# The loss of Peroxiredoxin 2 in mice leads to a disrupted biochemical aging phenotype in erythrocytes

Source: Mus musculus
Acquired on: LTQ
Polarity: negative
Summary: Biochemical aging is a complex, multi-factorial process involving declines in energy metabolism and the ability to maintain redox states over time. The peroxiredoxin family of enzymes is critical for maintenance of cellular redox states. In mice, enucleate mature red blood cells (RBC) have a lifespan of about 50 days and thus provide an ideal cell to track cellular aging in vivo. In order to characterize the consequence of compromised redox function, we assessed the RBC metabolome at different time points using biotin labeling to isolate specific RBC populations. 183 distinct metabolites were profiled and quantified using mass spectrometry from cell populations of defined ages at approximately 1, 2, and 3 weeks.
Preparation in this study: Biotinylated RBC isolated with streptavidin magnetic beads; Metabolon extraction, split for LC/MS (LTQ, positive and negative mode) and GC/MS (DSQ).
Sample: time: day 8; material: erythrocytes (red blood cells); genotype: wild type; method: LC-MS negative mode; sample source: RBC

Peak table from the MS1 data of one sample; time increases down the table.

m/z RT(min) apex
303.4 4.45 1.3e3
550.4 4.45 1.3e3
374.5 4.45 1.2e3
367.6 4.45 1.1e3
586.2 4.45 1.1e3
408.5 4.45 9.8e2
537.5 4.45 9.5e2
347.8 4.45 7.2e3
257.2 4.45 3.1e3
361.7 4.45 1.7e3
328.3 4.45 1.6e3
431.7 4.45 1.4e3
460.1 4.45 1.1e3
303.0 4.45 1.1e3
402.8 4.45 9.7e2
194.1 4.46 2.5e3
362.2 4.46 1.6e3
502.9 4.46 1.4e3
258.3 4.46 1.1e3
485.5 4.46 1.1e3
488.7 4.46 1.0e3
393.6 4.46 9.5e2
239.1 4.47 4.8e3
474.6 4.47 1.7e3
262.3 4.47 1.7e3
236.2 4.47 1.3e3
326.3 4.47 1.2e3
263.1 4.47 1.2e3
445.6 4.47 1.1e3
434.1 4.47 1.1e3
471.7 4.47 1.1e3
690.6 4.47 1.0e3
603.7 4.47 1.0e3
325.0 4.47 9.9e2
576.0 4.48 1.3e3
321.4 4.48 1.3e3
482.3 4.48 1.0e3
623.8 4.48 9.9e2
111.2 4.48 2.8e3
286.2 4.48 2.5e3
456.2 4.48 1.7e3
407.7 4.48 1.6e3
532.6 4.48 1.4e3
302.4 4.48 1.4e3
496.9 4.48 1.3e3
339.3 4.48 1.1e3
609.5 4.48 9.6e2
345.5 4.49 2.4e3
564.8 4.49 1.7e3
287.0 4.49 1.6e3
414.3 4.49 1.4e3
327.8 4.49 1.4e3
520.5 4.49 1.1e3
497.5 4.49 9.8e2
440.5 4.50 4.3e3
264.5 4.50 1.7e3
328.8 4.50 1.7e3
495.0 4.50 1.2e3
398.7 4.50 1.2e3
425.9 4.50 1.2e3
582.8 4.50 1.1e3
291.2 4.50 1.0e3
404.4 4.50 1.0e3
357.0 4.51 6.5e3
462.3 4.51 1.5e3
524.7 4.51 1.4e3
479.2 4.51 1.2e3
368.4 4.51 1.2e3
503.6 4.51 1.2e3
449.0 4.51 1.1e3
442.7 4.51 1.1e3
432.2 4.51 1.0e3
480.2 4.51 9.7e2
500.8 4.52 2.0e3
363.5 4.52 1.5e3
493.5 4.52 1.4e3
478.3 4.52 1.3e3
490.6 4.52 1.2e3
468.0 4.52 1.1e3
563.7 4.52 1.1e3
419.9 4.52 1.1e3
474.2 4.52 1.0e3
448.6 4.52 1.1e3
385.9 4.52 1.1e3
397.6 4.52 1.0e3
529.2 4.52 9.7e2
307.2 4.52 9.7e2
461.5 4.52 9.5e2
293.2 4.53 2.5e3
354.8 4.53 1.5e3
437.5 4.53 1.2e3
572.4 4.53 1.1e3
362.8 4.53 1.1e3
352.9 4.53 9.9e2
490.0 4.53 9.7e2
365.3 4.54 1.7e3
156.2 4.54 1.5e3
396.6 4.54 1.5e3
399.3 4.54 1.5e3
457.2 4.55 6.2e3
210.1 4.55 1.7e3
688.5 4.55 1.1e3
500.4 4.55 1.1e3
597.6 4.55 9.5e2
417.8 4.55 2.6e3
431.0 4.55 1.2e3
561.6 4.55 1.1e3
412.4 4.55 1.1e3
578.1 4.56 2.5e3
244.0 4.56 1.9e3
268.2 4.56 1.7e3
479.7 4.56 1.3e3
341.1 4.56 1.2e3
469.7 4.56 1.2e3
300.4 4.56 1.2e3
520.2 4.56 1.1e3
358.5 4.56 1.0e3
272.9 4.57 2.4e3
407.1 4.57 2.2e3
327.3 4.57 1.4e3
528.1 4.57 1.4e3
600.4 4.57 1.3e3
455.7 4.57 1.2e3
547.3 4.57 1.2e3
495.7 4.57 1.0e3
459.6 4.57 9.8e2
598.4 4.57 9.5e2
703.5 4.57 9.5e2
174.3 4.58 1.0e4
250.3 4.58 2.4e3
408.9 4.58 1.9e3
546.1 4.58 1.8e3
413.3 4.58 1.5e3
348.3 4.58 1.3e3
303.6 4.58 1.2e3
585.7 4.58 1.1e3
577.3 4.58 1.0e3
344.9 4.58 1.0e3
604.3 4.58 9.5e2
407.7 4.58 1.6e3
272.4 4.58 1.5e3
274.3 4.58 1.4e3
429.3 4.58 1.1e3
508.1 4.58 9.7e2
271.2 4.59 2.6e3
387.6 4.59 1.6e3
308.7 4.59 1.5e3
430.1 4.59 1.4e3
546.5 4.59 1.1e3
532.6 4.59 1.1e3
312.5 4.60 5.2e3
316.6 4.60 4.2e3
242.3 4.60 2.5e3
434.5 4.60 1.4e3
459.1 4.60 1.2e3
380.0 4.60 1.1e3
428.2 4.60 1.1e3
342.3 4.60 1.0e3
311.3 4.61 4.3e3
673.2 4.61 2.2e3
344.1 4.61 1.8e3
378.7 4.61 1.5e3
367.4 4.61 1.4e3
300.2 4.61 1.4e3
657.2 4.61 1.3e3
385.3 4.61 1.2e3
557.3 4.61 9.6e2
343.2 4.61 1.9e3
345.7 4.61 1.7e3
335.9 4.61 1.6e3
506.5 4.61 1.3e3
366.2 4.61 1.2e3
551.3 4.61 1.2e3
432.9 4.61 1.1e3
228.3 4.62 4.5e3
262.2 4.62 2.7e3
384.8 4.62 1.5e3
345.3 4.62 1.5e3
453.9 4.62 1.3e3
372.5 4.62 1.1e3
631.8 4.63 1.1e3
623.9 4.63 1.0e3
662.2 4.63 1.0e3
323.3 4.63 9.9e2
268.6 4.64 2.5e3
246.1 4.64 2.2e3
443.4 4.64 1.4e3
362.7 4.64 1.3e3
300.6 4.64 1.1e3
480.2 4.64 1.0e3
405.3 4.64 3.9e3
111.1 4.64 3.2e3
329.4 4.64 2.9e3
406.3 4.64 2.8e3
386.9 4.64 2.0e3
365.1 4.64 1.9e3
860.0 4.64 1.8e3
327.5 4.64 1.5e3
510.3 4.64 1.1e3
308.2 4.64 1.1e3
641.9 4.64 9.9e2
328.6 4.65 6.1e3
478.3 4.65 2.7e3
338.4 4.65 1.9e3
502.0 4.65 1.8e3
373.0 4.65 1.5e3
586.2 4.65 1.5e3
625.5 4.65 1.4e3
872.9 4.65 1.3e3
414.8 4.65 1.2e3
381.1 4.65 1.1e3
410.5 4.65 1.1e3
475.6 4.65 1.0e3
540.5 4.65 9.8e2
369.4 4.65 9.7e2
376.9 4.66 7.3e3
586.8 4.66 2.7e3
226.2 4.66 1.7e3
325.3 4.66 1.6e3
672.6 4.66 1.5e3
565.0 4.66 1.4e3
461.6 4.66 1.4e3
566.3 4.66 1.3e3
482.1 4.66 1.3e3
353.2 4.66 1.3e3
439.8 4.66 1.2e3
280.3 4.66 1.2e3
421.1 4.66 1.1e3
489.1 4.66 1.1e3
492.7 4.66 1.0e3
266.4 4.67 6.5e3
314.3 4.67 2.6e3
673.2 4.67 1.5e3
637.6 4.67 1.4e3
506.0 4.67 1.2e3
287.7 4.67 1.2e3
399.7 4.67 1.2e3
559.9 4.67 1.1e3
366.9 4.67 9.9e2
442.6 4.67 1.9e3
352.2 4.67 1.4e3
363.3 4.67 1.3e3
388.1 4.67 1.2e3
562.5 4.67 1.0e3
452.9 4.67 9.9e2
398.6 4.68 1.6e3
354.8 4.68 1.5e3
370.4 4.68 1.4e3
434.9 4.68 1.4e3
559.3 4.68 1.1e3
671.0 4.68 1.0e3
444.9 4.69 1.5e3
395.8 4.69 1.5e3
303.4 4.69 1.4e3
492.4 4.69 1.3e3
508.6 4.69 1.3e3
310.6 4.69 1.2e3
603.6 4.69 1.1e3
501.0 4.69 1.1e3
677.6 4.69 9.7e2
289.0 4.70 5.3e3
327.0 4.70 2.0e3
406.9 4.70 1.7e3
385.8 4.70 1.6e3
288.2 4.70 1.5e3
423.4 4.70 1.5e3
567.5 4.70 1.4e3
536.6 4.70 1.3e3
285.7 4.70 1.2e3
496.1 4.70 1.1e3
809.4 4.70 9.9e2
367.9 4.70 9.6e2
547.2 4.70 9.5e2
400.9 4.70 2.8e3
396.4 4.70 2.8e3
407.9 4.70 2.0e3
409.0 4.70 1.3e3
477.5 4.70 1.2e3
417.6 4.71 3.0e3
232.1 4.71 2.0e3
325.1 4.71 1.5e3
340.6 4.71 1.4e3
629.7 4.71 1.1e3
415.4 4.71 1.1e3
551.6 4.71 1.1e3
553.9 4.71 1.1e3
655.1 4.71 9.7e2
524.2 4.72 4.7e3
504.4 4.72 2.6e3
192.2 4.72 2.4e3
593.1 4.72 1.6e3
376.3 4.72 1.4e3
575.3 4.72 1.4e3
394.8 4.72 1.3e3
419.3 4.72 1.2e3
371.2 4.72 1.2e3
362.4 4.72 1.0e3
375.1 4.73 2.0e3
252.3 4.73 1.5e3
433.3 4.73 1.4e3
482.6 4.73 1.3e3
374.3 4.73 1.1e3
519.3 4.73 1.1e3
466.0 4.73 1.1e3
356.6 4.73 5.2e3
448.7 4.73 1.5e3
608.2 4.73 1.4e3
339.4 4.73 1.2e3
383.8 4.73 1.1e3
397.3 4.73 1.0e3
300.6 4.74 1.7e3
412.6 4.74 1.4e3
657.1 4.74 1.3e3
538.4 4.74 1.3e3
480.5 4.74 1.3e3
381.4 4.74 1.3e3
670.9 4.74 1.2e3
409.3 4.74 1.1e3
649.8 4.74 1.1e3
609.5 4.74 1.0e3
511.5 4.74 1.0e3
595.2 4.74 1.0e3
271.2 4.75 3.7e3
378.8 4.75 1.9e3
387.5 4.75 1.9e3
518.0 4.75 1.3e3
590.7 4.75 1.2e3
455.2 4.75 1.1e3
486.5 4.75 1.0e3
390.8 4.75 9.8e2
440.5 4.76 5.6e3
592.0 4.76 2.7e3
374.6 4.76 1.7e3
240.2 4.76 1.6e3
324.4 4.76 1.4e3
422.9 4.76 1.3e3
448.1 4.76 1.0e3
542.1 4.76 2.0e3
343.3 4.76 1.6e3
393.0 4.76 1.4e3
392.0 4.76 1.3e3
570.7 4.76 1.2e3
347.9 4.76 1.1e3
403.2 4.76 1.1e3
509.0 4.76 1.0e3
402.1 4.76 9.9e2
242.5 4.77 3.4e3
462.5 4.77 2.5e3
350.6 4.77 2.3e3
385.2 4.77 1.2e3
438.1 4.77 1.0e3
266.4 4.78 4.7e3
502.5 4.78 2.0e3
265.3 4.78 2.0e3
308.6 4.78 1.6e3
429.5 4.78 1.5e3
393.5 4.78 1.3e3
560.3 4.78 1.2e3
506.8 4.79 1.6e3
572.3 4.79 1.6e3
476.4 4.79 1.6e3
482.2 4.79 1.4e3
451.5 4.79 1.4e3
585.3 4.79 1.3e3
489.6 4.79 1.2e3
390.0 4.79 1.1e3
462.8 4.79 1.0e3
668.5 4.79 1.0e3
252.2 4.79 2.2e3
484.5 4.79 2.2e3
382.4 4.79 9.6e2
362.3 4.80 2.8e3
398.9 4.80 1.9e3
367.5 4.80 1.7e3
429.0 4.80 1.7e3
310.2 4.80 1.2e3
360.5 4.80 1.2e3
466.7 4.80 1.2e3
606.5 4.80 1.1e3
500.5 4.81 1.4e3
447.6 4.81 1.3e3
355.5 4.81 1.2e3
449.4 4.81 9.8e2
312.2 4.82 6.4e3
426.1 4.82 4.1e3
460.6 4.82 2.4e3
265.0 4.82 1.4e3
481.5 4.82 1.4e3
262.2 4.82 1.4e3
873.0 4.82 1.3e3
584.4 4.82 1.3e3
404.0 4.82 1.2e3
401.8 4.82 1.2e3
541.5 4.82 9.8e2
388.9 4.82 9.6e2
379.9 4.82 6.7e3
382.0 4.82 3.8e3
441.7 4.82 3.3e3
442.6 4.82 2.6e3
523.8 4.82 2.1e3
